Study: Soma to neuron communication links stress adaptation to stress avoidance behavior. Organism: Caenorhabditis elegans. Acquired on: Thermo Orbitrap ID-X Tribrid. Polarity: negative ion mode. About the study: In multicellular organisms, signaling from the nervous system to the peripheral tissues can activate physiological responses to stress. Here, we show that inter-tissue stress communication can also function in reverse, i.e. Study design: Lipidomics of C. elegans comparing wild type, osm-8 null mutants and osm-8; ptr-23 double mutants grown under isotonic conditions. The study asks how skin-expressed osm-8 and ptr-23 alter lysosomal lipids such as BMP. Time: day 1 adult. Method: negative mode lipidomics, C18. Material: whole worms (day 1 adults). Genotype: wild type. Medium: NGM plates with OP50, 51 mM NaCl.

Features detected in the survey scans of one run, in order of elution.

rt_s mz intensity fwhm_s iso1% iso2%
227 299.0263 2.5e5 8 - -
227 503.2135 2.3e5 9 - -
227 280.2281 1.9e5 6 - -
227 495.4051 1.2e5 44 - -
227 944.5485 1.0e5 34 - -
227 481.3895 9.7e4 30 - -
227 962.5582 9.4e4 20 - -
227 433.1716 8.9e4 15 - -
227 892.4815 8.7e4 26 - -
227 916.5317 7.1e4 8 - -
227 499.3636 6.6e4 17 - -
227 609.4732 6.4e4 30 - -
227 471.2231 5.8e4 14 - -
227 354.3091 5.8e4 18 - -
227 499.3273 5.1e4 11 - -
228 411.3476 3.3e5 24 - -
228 358.2959 3.1e5 12 - -
228 325.2746 1.9e5 44 - -
228 520.3040 1.5e5 11 - -
228 676.3805 1.4e5 11 - -
228 616.3614 1.2e5 15 - -
228 331.2276 1.1e5 6 - -
228 580.3619 1.0e5 8 - -
228 555.4264 7.2e4 29 - -
228 355.2486 5.6e4 12 - -
228 455.3010 5.5e4 23 - -
230 414.3585 1.7e5 9 - -
230 926.5389 1.6e5 49 70 -
230 523.4001 8.4e4 27 - -
230 576.0934 6.2e4 9 - -
230 289.0926 5.7e4 11 - -
230 812.4704 5.3e4 8 - -
231 692.4136 2.5e5 11 34 -
231 642.3771 1.7e5 9 - -
231 606.3410 9.0e4 12 - -
231 859.4796 7.8e4 14 - -
231 456.3772 6.1e4 20 - -
233 369.2431 4.3e5 8 28 -
233 427.3061 2.1e5 9 - -
233 592.3619 1.9e5 8 - -
